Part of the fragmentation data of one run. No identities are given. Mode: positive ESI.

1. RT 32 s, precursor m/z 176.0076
95.007	100
104.014	53
116.004	44
86.002	41
76.998	31
96.002	21
86.992	18
107.000	17
146.009	17
125.009	9
109.991	6
137.000	5
117.998	5
120.998	5
103.099	4
102.951	4
138.970	4
86.978	4

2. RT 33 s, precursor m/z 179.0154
101.002	100
159.005	33
124.988	8
132.073	8
142.971	7
140.007	5
124.962	3

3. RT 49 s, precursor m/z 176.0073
95.008	100
86.002	30
116.006	28
104.011	26
125.010	13
146.000	9
77.986	6
95.997	5
127.001	5
87.000	4
117.000	4
86.116	4
87.922	3
135.981	3
109.031	3
85.964	3
120.964	3
100.937	2

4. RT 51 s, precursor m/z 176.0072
95.009	100
116.003	39
104.013	27
86.001	26
77.986	16
96.000	10
97.994	10
146.007	8
86.095	7
107.990	7
85.057	7
76.998	6
100.017	5
87.995	5
98.984	5
112.913	5
87.001	5
86.067	4

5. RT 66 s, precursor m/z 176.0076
95.009	100
86.002	47
104.014	28
116.006	17
76.999	16
125.012	8
95.999	7
86.993	7
124.992	4
97.994	4
137.004	3
102.952	3
88.931	3
136.956	3

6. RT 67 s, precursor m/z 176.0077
95.007	100
104.013	81
86.002	51
116.004	45
125.009	31
146.007	31
76.999	27
95.999	21
97.994	15
73.005	9
86.999	9
89.986	8
73.976	7
94.924	7
77.985	6
87.994	6
92.974	5
156.982	5

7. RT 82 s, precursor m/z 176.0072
95.009	100
104.012	47
116.005	24
86.004	20
125.009	15
86.993	11
143.164	5
95.031	4
105.010	4
79.022	4
146.005	3

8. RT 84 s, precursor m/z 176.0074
95.009	100
86.003	31
104.016	24
116.007	22
125.011	19
146.007	17
86.992	15
107.002	10
76.997	9
95.994	8
107.987	5
97.995	5
116.997	5
136.997	5
112.880	3

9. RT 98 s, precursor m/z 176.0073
95.008	100
104.014	26
116.006	18
86.000	16
77.988	14
76.997	13
125.008	10
107.000	8
118.992	6
96.001	5
104.109	4
105.021	4
86.992	3
87.998	3
86.925	3
107.986	3
78.992	3
97.995	2

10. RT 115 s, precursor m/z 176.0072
95.009	100
86.004	52
104.015	32
116.005	28
96.001	16
146.008	11
86.993	10
125.010	9
77.988	7
137.001	5
94.987	5
76.997	5
107.091	5
91.089	4
85.913	4
116.995	3
97.003	3
155.942	3

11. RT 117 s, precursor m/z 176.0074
95.009	100
116.006	33
104.013	31
86.004	31
86.994	17
76.997	13
125.012	11
146.004	10
95.997	8
99.006	4
109.025	4
108.997	3
69.985	3
72.990	3
137.000	3
106.999	3
138.967	2

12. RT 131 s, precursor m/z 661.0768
331.045	100
299.019	25
316.021	22
332.050	13
271.024	9
300.022	5
300.997	4
317.026	4
283.996	2

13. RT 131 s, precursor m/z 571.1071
331.046	100
79.021	35
299.021	17
332.048	15
316.022	8
85.027	5
301.001	4
300.027	4
331.003	4
406.960	3
317.018	3
216.001	3
298.695	3
271.025	3
330.331	2
287.000	2
79.053	2

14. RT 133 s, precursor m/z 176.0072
95.008	100
86.004	53
104.015	31
86.994	19
76.998	19
116.004	15
107.001	13
97.996	6
80.981	5
125.009	5
145.999	5
77.995	4
118.936	4
99.005	3
102.947	3
103.982	3
137.004	3
107.997	3

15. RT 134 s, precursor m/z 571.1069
331.043	100
79.020	54
316.017	35
271.026	20
299.017	18
304.319	11
256.927	10
300.028	9
301.995	7
300.099	7
332.054	6
80.020	6
346.970	6
446.996	5
266.089	5
301.005	4
382.103	4

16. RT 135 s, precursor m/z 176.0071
95.009	100
86.003	54
116.006	36
104.013	33
76.999	28
86.991	8
97.995	8
125.013	6
100.982	4
146.005	4
142.154	4
96.013	4
119.956	3
95.974	3
117.997	3
95.997	3
96.056	3
69.985	3

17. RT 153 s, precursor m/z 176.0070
95.008	100
86.002	62
104.014	46
116.005	30
125.010	23
77.987	14
96.003	14
86.993	8
146.008	7
79.991	6
76.997	6
94.948	5
97.996	4
116.995	4
78.993	4
72.980	4
101.978	4
137.004	3

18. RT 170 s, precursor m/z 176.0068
95.008	100
104.014	33
86.003	31
116.008	29
86.993	23
96.005	16
76.998	10
146.008	9
77.989	8
95.097	6
137.000	5
99.972	5
107.141	5
97.003	4
76.976	4
100.979	4
125.009	3
116.970	3

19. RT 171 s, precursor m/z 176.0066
95.009	100
104.015	27
86.004	26
116.004	23
86.992	14
106.999	10
76.999	9
112.934	5
86.107	4
117.003	4
125.010	4
77.991	4
146.004	4
95.093	4
102.951	4
95.035	3
89.993	3
82.006	2

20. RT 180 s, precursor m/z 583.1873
393.120	100
365.126	71
555.202	51
322.103	35
566.174	34
538.173	28
337.130	20
376.094	17
556.202	15
366.127	14
394.121	13
510.187	12
338.118	12
278.093	11
554.189	11
333.085	10
321.098	10
323.093	10

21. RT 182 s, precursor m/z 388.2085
248.091	100
388.213	65
249.093	18
230.079	13
219.090	12
240.097	3
201.079	3
202.085	3
220.091	3
232.093	2
212.109	2
229.118	2

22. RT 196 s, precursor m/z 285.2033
95.049	100
231.170	69
189.167	47
147.076	38
119.086	34
91.055	33
105.043	31
103.053	31
121.062	29
133.063	26
117.069	24
249.180	23
120.092	21
128.064	20
203.181	18
79.052	17
71.087	15
113.005	14

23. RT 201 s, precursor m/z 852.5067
437.252	100
438.256	31
239.125	24
439.256	4
240.129	4

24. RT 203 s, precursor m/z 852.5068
437.251	100
438.256	30
239.125	29
240.128	5
439.257	4
221.116	2

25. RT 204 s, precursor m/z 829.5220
125.096	100
181.122	49
199.133	48
415.270	33
217.143	30
107.086	25
125.060	21
200.137	14
143.071	9
135.119	8
81.075	7
101.000	7
163.111	7
97.101	7
106.046	7
201.901	6
195.148	6
139.113	6

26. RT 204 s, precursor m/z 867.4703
453.221	100
273.098	29
291.110	15
454.222	10
255.093	5
292.114	4
437.260	4
867.471	4
274.103	4
471.228	3
256.099	3
454.164	3
410.750	3
155.034	3
273.063	2
431.313	2
708.759	2
244.099	2

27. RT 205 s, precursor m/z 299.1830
81.069	100
107.086	66
125.097	50
79.054	32
181.122	19
101.058	19
91.054	19
139.108	17
97.100	15
105.068	13
97.064	13
149.131	12
126.098	9
95.082	9
125.059	7
135.112	6
73.065	5
145.096	5

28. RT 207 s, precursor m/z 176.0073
95.009	100
116.005	65
86.002	63
125.011	43
95.997	38
104.012	36
146.009	30
77.988	25
106.998	25
86.992	22
134.981	18
76.999	11
87.998	9
116.153	9
136.958	8
107.986	8
107.099	8
109.067	6

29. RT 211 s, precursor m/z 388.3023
121.100	100
253.179	40
197.153	36
179.143	35
161.131	31
149.096	29
189.163	26
125.094	25
235.169	25
93.070	19
217.159	18
105.069	15
147.117	15
254.185	13
267.197	12
113.059	12
177.124	11
111.081	11

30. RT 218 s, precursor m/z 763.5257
393.260	100
307.187	37
394.262	15
308.187	6

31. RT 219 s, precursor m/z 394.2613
394.262	100
308.190	66
307.187	40
70.074	9
116.106	6
220.138	6
164.074	6
279.104	6
261.140	5
108.094	5
348.004	3
392.358	3

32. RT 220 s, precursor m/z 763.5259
393.261	100
307.187	39
394.266	13
308.188	9
395.264	5
394.231	2

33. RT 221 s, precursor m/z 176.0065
95.008	100
104.015	71
86.002	43
76.998	24
116.006	22
96.004	17
86.994	14
109.985	12
105.012	12
77.989	11
97.995	10
71.005	8
117.999	8
146.009	8
104.934	7
115.990	5

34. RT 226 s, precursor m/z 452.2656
452.271	100
239.127	30
240.128	23
235.127	10
241.130	3
236.135	2
237.128	2
195.131	1
114.049	1
121.105	1
126.103	1
130.009	1
421.299	1
217.173	1
206.119	1
97.101	1
147.027	1

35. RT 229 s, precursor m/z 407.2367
407.240	100
253.105	40
239.118	11
238.113	8
238.188	8
253.066	7
298.260	6
81.018	6
81.905	6
237.111	6
173.128	5
83.084	4
165.049	4
187.036	4
254.104	4
137.134	4
235.098	4
209.191	4

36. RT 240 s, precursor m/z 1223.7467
623.377	100
624.380	33
425.252	13
221.114	8
419.241	7
625.384	5
426.251	3
420.243	2

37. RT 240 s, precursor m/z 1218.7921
181.121	100
125.095	96
199.132	74
397.258	38
601.391	28
126.100	18
415.275	17
200.134	17
425.249	15
217.145	15
182.125	15
623.371	11
221.111	11
416.275	10
398.272	9
618.419	9
97.103	9
367.242	9

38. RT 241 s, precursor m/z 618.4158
125.096	100
199.132	85
181.121	66
107.085	20
97.101	14
109.100	14
139.112	12
125.059	9
143.071	9
217.144	7
81.069	7
153.127	7
182.125	6
415.272	6
200.135	5
85.065	5
169.122	5
126.098	4

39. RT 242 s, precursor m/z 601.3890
125.095	100
181.123	64
97.100	31
199.139	27
139.111	19
107.084	19
125.062	16
108.088	15
135.049	12
79.053	12
258.106	12
200.138	11
98.104	11
105.072	9
200.105	9
101.051	9
263.029	8
181.090	8

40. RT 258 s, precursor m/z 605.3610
605.366	100
239.125	39
437.254	17
165.093	5
437.205	3
587.398	3
105.042	3
240.131	2
109.102	2
103.036	2
389.230	2
177.133	2
259.190	2
143.971	2
135.117	2
438.250	2
347.200	1
138.967	1

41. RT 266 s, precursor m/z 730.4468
384.253	100
385.262	29
366.243	12
324.231	8
271.169	8
166.087	8
342.253	7
119.085	6
230.160	5
133.067	5
232.170	5
386.265	4
229.153	4
280.168	4
184.093	4
131.087	4
147.111	4
189.165	4

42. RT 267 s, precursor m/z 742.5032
675.447	100
149.095	53
676.452	38
125.096	37
657.438	33
742.507	22
639.428	14
167.106	14
247.172	13
658.440	12
321.207	12
153.088	12
349.237	12
123.080	11
265.182	11
177.126	10
133.100	10
159.117	9

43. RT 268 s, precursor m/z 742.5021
675.448	100
125.096	63
742.507	55
657.439	48
149.095	29
177.127	23
676.449	23
265.184	22
167.106	20
707.483	20
205.122	18
151.111	17
247.167	16
159.116	14
135.077	14
153.089	14
107.086	13
349.238	12

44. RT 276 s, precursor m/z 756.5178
675.449	100
657.435	51
707.471	36
107.085	35
149.095	30
676.457	25
125.096	25
265.180	23
349.240	21
133.101	17
247.168	16
135.117	15
153.090	15
639.425	14
95.085	13
167.107	12
263.163	12
321.215	11

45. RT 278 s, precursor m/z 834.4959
834.506	100
239.125	43
437.251	31
221.114	20
419.241	20
635.378	13
438.253	10
240.128	7
636.386	7
617.369	6
420.247	5
222.118	2
618.375	1
439.259	1
621.354	1

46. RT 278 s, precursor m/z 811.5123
125.095	100
199.132	99
181.122	93
397.259	17
139.111	15
415.269	13
217.143	11
107.085	11
126.100	9
163.110	8
182.125	7
97.100	7
135.116	7
81.069	6
200.138	6
398.260	5
143.071	5
108.090	4

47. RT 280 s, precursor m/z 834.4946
834.505	100
239.124	49
221.114	30
437.252	27
419.242	19
635.374	13
636.384	7
240.126	7
438.250	6
617.358	6
439.270	5
420.248	5
621.367	4
405.220	3
618.367	3
156.982	3
616.477	2
201.039	2

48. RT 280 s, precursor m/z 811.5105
199.133	100
181.120	84
125.095	78
397.254	23
200.129	21
126.101	17
182.126	17
97.100	16
351.157	14
183.133	11
201.051	11
135.119	11
201.772	10
93.072	10
290.145	8
139.113	8
425.295	8
145.921	8

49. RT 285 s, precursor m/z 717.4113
717.419	100
321.167	27
419.240	22
221.114	16
322.172	9
519.293	8
420.246	4
520.298	4
617.371	4
222.114	2
618.371	1
519.239	1
375.261	1
421.240	1
83.084	1
86.099	1

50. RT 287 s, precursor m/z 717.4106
717.418	100
321.166	27
221.113	27
419.240	21
420.246	8
519.298	7
715.851	5
715.151	5
617.364	5
223.122	4
321.111	4
377.183	4
520.965	3
519.236	3
312.346	3
506.270	3
674.432	3
579.005	3

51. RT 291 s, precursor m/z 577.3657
577.373	100
379.247	33
221.114	13
419.239	7
380.249	5
365.232	5
379.208	4
207.095	3
335.262	3
435.396	2
533.367	2
519.698	2
535.214	1
535.576	1
478.186	1
201.063	1
419.168	1
524.382	1

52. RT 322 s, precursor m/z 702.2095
225.044	100
355.071	91
299.061	83
371.104	49
285.011	31
281.052	31
223.062	30
91.058	29
359.031	29
73.046	26
445.122	23
283.030	21
300.062	18
149.050	15
429.086	15
267.000	15
226.046	13
356.070	12

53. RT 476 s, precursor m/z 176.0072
95.008	100
86.002	34
116.005	31
104.014	19
76.998	12
125.008	8
96.001	7
86.991	6
107.000	6
77.986	6
146.003	5
87.996	3
76.985	3
97.996	2

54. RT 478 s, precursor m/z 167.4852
101.998	100
108.015	99
100.002	84
83.987	28
109.004	26
151.999	23
138.920	22
69.999	20
117.026	17
138.011	17
156.910	16
89.005	16
81.992	15
91.984	15
141.897	14
100.972	14
92.964	13
102.948	13

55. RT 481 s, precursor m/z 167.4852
99.999	100
101.999	39
155.958	22
83.987	19
153.960	18
111.004	16
79.002	13
93.992	13
100.042	12
87.049	12
131.000	11
102.999	11
92.991	10
124.990	9
102.968	8
158.922	8
108.999	8
163.955	8

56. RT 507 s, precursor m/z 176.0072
95.008	100
86.003	60
104.013	39
116.006	34
86.994	21
96.004	16
76.996	6
87.997	5
105.013	4
72.988	4
109.991	4
125.011	4
146.005	3
120.003	3
95.117	3
97.993	3
107.001	3
93.047	3

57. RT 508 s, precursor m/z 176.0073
95.008	100
86.002	33
104.015	24
116.006	20
77.987	10
125.009	9
86.998	8
76.999	8
106.999	4
72.989	4
99.970	3
146.007	3
137.000	3
138.000	3
87.995	3

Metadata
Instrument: Maxis II HD Bruker q-TOF
Study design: A spectral library of natural product standards from the NIH NGC collection, analysed by untargeted LC-MS/MS in positive ionization mode. Each run is a pooled well of pure compounds from a 96-well plate, so there are no experimental groups to compare.
Run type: standard
Data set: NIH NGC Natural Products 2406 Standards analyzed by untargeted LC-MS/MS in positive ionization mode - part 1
